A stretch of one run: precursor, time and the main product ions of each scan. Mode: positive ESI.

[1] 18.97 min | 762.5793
183.9803 9999 / 184.9856 4880 / 185.9801 5317 / 186.9585 1299

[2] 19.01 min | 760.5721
183.9841 9999 / 184.9968 2649 / 185.9858 1028

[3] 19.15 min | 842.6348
657.6591 1023 / 659.5128 566 / 782.8640 575 / 783.5986 3615 / 784.5983 9999

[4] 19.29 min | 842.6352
657.4841 1985 / 659.4156 1462 / 782.5208 476 / 783.4234 8075 / 784.5416 9999

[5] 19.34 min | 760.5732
183.9653 9999 / 184.9532 3093 / 185.9849 1074

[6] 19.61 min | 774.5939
184.0236 9999 / 185.0173 2379 / 186.0016 917 / 650.5237 1019 / 715.4871 608

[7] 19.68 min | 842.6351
504.3181 454 / 656.9113 476 / 657.6901 2099 / 700.6832 713 / 782.6757 480 / 783.6041 2317 / 784.5782 9999 / 842.6270 700

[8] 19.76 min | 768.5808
184.0154 9999 / 185.0269 2507 / 185.9893 768 / 527.3186 665 / 528.3362 573 / 585.5521 577 / 627.5089 2270 / 709.4620 2279

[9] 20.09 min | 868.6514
683.4919 440 / 810.6693 9999 / 868.6456 2885

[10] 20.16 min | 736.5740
184.0732 9999 / 185.0768 2546 / 186.0775 1070

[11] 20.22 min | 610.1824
147.0656 452 / 149.0448 1405 / 221.0843 3032 / 239.0950 965 / 266.9990 1066 / 281.0511 2035 / 285.0096 1902 / 299.0617 1296 / 355.0699 9999 / 400.9843 1590 / 415.0369 1023 / 418.9951 474

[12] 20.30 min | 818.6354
184.0418 2697 / 677.4403 1202 / 690.0703 1127 / 758.6467 597 / 759.5156 3979 / 760.5851 9999

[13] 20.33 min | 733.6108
184.0730 9999 / 185.0767 2658 / 186.0776 1031

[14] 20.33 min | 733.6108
184.0245 9999 / 185.0258 2837 / 186.0408 1272 / 715.5846 1660

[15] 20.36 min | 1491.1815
731.4960 5444 / 760.4891 8681 / 774.4839 886 / 943.5070 9999

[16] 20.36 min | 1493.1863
731.6871 516 / 732.5939 1173 / 733.7954 1876 / 734.5597 8373 / 748.5994 1366 / 760.5507 9999 / 761.5624 1953 / 762.5950 1639 / 763.5680 554 / 774.6817 947 / 917.6683 596 / 943.6838 939 / 944.6492 1427 / 945.6431 2145 / 946.7174 1005 / 1435.2662 825

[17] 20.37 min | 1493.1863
731.5707 2798 / 732.5508 5214 / 733.5765 2834 / 760.5641 4282 / 761.5579 7758 / 762.5804 5156 / 774.6084 507 / 775.6406 980 / 776.6097 717 / 943.5708 3969 / 944.6075 9999 / 945.6031 6376 / 1434.0833 519

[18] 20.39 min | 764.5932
184.0731 9999 / 185.0767 4296 / 186.0775 4602 / 187.0810 1044

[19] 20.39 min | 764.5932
184.0621 9999 / 185.0533 4758 / 186.0243 5468 / 187.1128 1476 / 636.9622 639

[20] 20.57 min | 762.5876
184.0076 9999 / 184.9808 3037 / 186.0317 1142

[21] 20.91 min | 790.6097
184.0732 9999 / 185.0769 4321 / 186.0776 3969 / 187.0813 818

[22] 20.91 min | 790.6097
184.0443 9999 / 184.9858 3867 / 186.0239 3737 / 187.0634 820 / 649.5096 1849 / 747.4865 2403

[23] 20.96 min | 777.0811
184.0011 9999 / 185.0021 2500 / 185.9865 1378 / 387.1858 1921 / 390.1970 8617 / 392.2300 437 / 522.3027 726 / 758.5858 1225

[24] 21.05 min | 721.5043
184.0659 9999 / 198.1780 1631 / 280.1959 5454 / 281.1476 2912 / 351.0803 1171 / 415.1224 725 / 416.4542 2317 / 452.2321 1506 / 455.2626 766 / 459.2584 684 / 473.2910 944 / 484.1544 954 / 522.8818 744 / 548.1937 810 / 579.3611 1655 / 580.5400 3518 / 597.3843 4467 / 604.5157 978 / 623.8126 1599 / 627.3496 716 / 635.2622 1083 / 655.9840 2702 / 661.3505 4274 / 662.1605 1673 / 663.5006 3049 / 702.3424 1345 / 703.6409 3488 / 704.9206 1976

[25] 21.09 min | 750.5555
146.9817 1742 / 184.0732 9999 / 185.0769 2186 / 186.0776 736 / 387.2887 417 / 604.5396 480 / 626.5182 929

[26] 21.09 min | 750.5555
184.0478 6547 / 185.0060 1302 / 361.3275 685 / 364.3600 2062 / 387.3658 619 / 390.2672 3408 / 392.2809 925 / 625.5541 6943 / 626.5435 9999 / 663.5389 726 / 707.5099 679 / 732.4940 790

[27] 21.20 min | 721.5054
184.0730 9999 / 185.0767 2756 / 186.0776 1691

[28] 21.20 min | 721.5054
183.9830 9999 / 184.9997 3454 / 185.9417 1600 / 479.3738 487 / 480.2936 619 / 482.4692 404 / 597.5033 738 / 661.4355 624 / 703.6487 521 / 704.5754 479

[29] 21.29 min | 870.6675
811.5458 532 / 812.5214 9999

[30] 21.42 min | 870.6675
811.5493 1267 / 812.5101 9999

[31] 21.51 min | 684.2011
147.0655 928 / 149.0448 2788 / 207.0324 980 / 221.0843 4687 / 223.0638 605 / 225.0428 2663 / 239.0951 1297 / 266.9989 869 / 281.0511 1883 / 285.0096 1455 / 299.0618 1196 / 341.0175 9999 / 355.0699 6777 / 359.0285 6962 / 400.9844 1686 / 418.9951 455 / 429.0883 4438 / 475.0034 714

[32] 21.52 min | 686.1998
147.0657 1533 / 149.0448 5455 / 207.0319 1221 / 221.0844 6769 / 222.0845 1735 / 223.0792 2267 / 225.0429 3643 / 227.0388 1352 / 239.0949 2019 / 281.0509 2371 / 283.0483 1311 / 285.0097 2024 / 287.0069 1545 / 299.0617 1428 / 341.0175 9228 / 342.0180 5436 / 343.0154 9999 / 355.0699 6259 / 356.0703 3606 / 357.0675 7103 / 359.0287 6549 / 360.0289 4320 / 361.0260 6879 / 402.9818 2193 / 429.0880 2760 / 430.0898 1999 / 431.0867 5286 / 477.0031 1330

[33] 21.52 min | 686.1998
341.0545 1005 / 342.0246 487 / 343.0344 1018 / 355.0668 1572 / 356.0723 1000 / 357.0859 2060 / 429.0764 5048 / 430.0970 4148 / 431.0901 9999

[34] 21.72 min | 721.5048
184.0732 9999 / 185.0768 1026

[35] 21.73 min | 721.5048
183.9910 9999 / 185.0469 1023 / 580.5688 461 / 597.4081 1627 / 661.3948 2448 / 685.6042 736 / 694.4633 464 / 702.4580 782 / 703.4534 2258 / 704.4926 1221

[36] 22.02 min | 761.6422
184.0153 9999 / 185.0426 2951 / 186.1393 1133 / 743.6030 1495

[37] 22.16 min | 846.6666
661.5928 5615 / 704.0009 438 / 781.5527 408 / 787.4800 2077 / 788.6317 9999 / 816.9647 697 / 846.6768 565

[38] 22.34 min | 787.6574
184.0117 9999 / 185.0101 2203 / 186.0250 694 / 769.5364 2156

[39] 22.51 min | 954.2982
237.0861 1230 / 683.1847 459 / 903.7240 521 / 905.1685 9999

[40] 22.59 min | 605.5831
299.2486 9179 / 300.2162 565 / 345.3703 514 / 346.3219 7963 / 569.7161 846 / 570.5499 9926 / 587.9233 1455 / 588.5607 9999

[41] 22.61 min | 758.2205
147.0655 1761 / 149.0448 5927 / 167.0556 584 / 184.0731 2890 / 207.0318 945 / 221.0842 4956 / 225.0427 2766 / 239.0950 1446 / 266.9989 701 / 281.0510 9999 / 285.0096 1110 / 299.0615 6459 / 326.9659 1155 / 341.0174 7148 / 344.9761 1379 / 355.0697 4711 / 359.0284 4877 / 400.9844 523 / 415.0365 5449 / 429.0885 1686 / 475.0029 900 / 503.1065 449

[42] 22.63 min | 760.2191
147.0656 601 / 149.0448 2037 / 184.0732 9999 / 221.0844 1431 / 223.0802 483 / 225.0427 911 / 239.0950 419 / 281.0511 2264 / 282.0515 716 / 283.0485 1222 / 299.0616 1730 / 300.0621 593 / 301.0586 723 / 341.0177 1484 / 342.0179 687 / 343.0156 1125 / 355.0699 816 / 356.0714 457 / 357.0676 699 / 359.0284 1061 / 360.0280 496 / 361.0258 845 / 415.0359 851 / 416.0372 511 / 417.0354 1194

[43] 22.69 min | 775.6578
184.0285 9999 / 185.0413 3017 / 186.0485 1012 / 757.6526 1882

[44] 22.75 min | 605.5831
264.1933 790 / 265.1924 524 / 299.1754 8271 / 345.2773 606 / 346.2338 7812 / 569.5162 774 / 570.4887 7699 / 587.3401 3813 / 588.4512 9999

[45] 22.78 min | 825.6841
184.0044 9999 / 765.5455 671 / 766.6364 2079 / 795.8246 444 / 807.6411 2328

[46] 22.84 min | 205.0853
104.1224 1625 / 149.0725 9999 / 164.0050 595 / 187.1111 1861

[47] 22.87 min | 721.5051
112.8784 1950 / 113.0854 2192 / 125.9217 2904 / 132.8469 2419 / 184.0729 9999 / 265.7803 2239 / 326.3880 2270 / 328.8628 1941 / 368.2404 2311 / 430.1611 2279 / 527.5946 2186 / 527.7478 2120 / 555.5235 2235 / 633.5336 2297

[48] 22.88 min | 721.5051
184.0182 1681 / 197.0808 990 / 349.2864 1027 / 451.3874 1029 / 483.4567 905 / 513.3356 903 / 575.5526 1181 / 589.7560 1226 / 591.1846 3991 / 596.7037 953 / 597.5725 4223 / 605.5775 906 / 633.0662 1515 / 660.6917 2187 / 661.5720 9916 / 662.6503 1043 / 663.5045 2400 / 674.5192 1203 / 677.5578 903 / 685.6725 1914 / 686.6575 2727 / 693.6040 1021 / 694.5867 1347 / 697.9904 940 / 702.6453 4116 / 703.5563 9999 / 704.6594 6442 / 712.5645 1271

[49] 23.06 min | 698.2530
147.0656 1473 / 149.0448 5092 / 167.0555 528 / 207.0322 2210 / 209.0113 456 / 221.0844 9999 / 225.0429 6166 / 239.0950 2749 / 281.0512 4189 / 295.1031 2522 / 299.0616 2773 / 355.0701 873 / 369.1222 915

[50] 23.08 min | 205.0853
104.0684 1005 / 105.0917 657 / 148.9839 9999 / 164.0219 854 / 187.1352 1456

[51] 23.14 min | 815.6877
184.0632 9999 / 185.0746 2876 / 186.0670 740 / 797.6816 2654

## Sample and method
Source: Homo sapiens
Acquired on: LTQ Velos ETD
Study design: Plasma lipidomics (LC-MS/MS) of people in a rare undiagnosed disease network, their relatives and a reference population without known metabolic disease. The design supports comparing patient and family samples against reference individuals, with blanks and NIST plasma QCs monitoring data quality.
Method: LC-MS/MS lipidomics positive mode
Clinical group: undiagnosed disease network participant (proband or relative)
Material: blood plasma
Title: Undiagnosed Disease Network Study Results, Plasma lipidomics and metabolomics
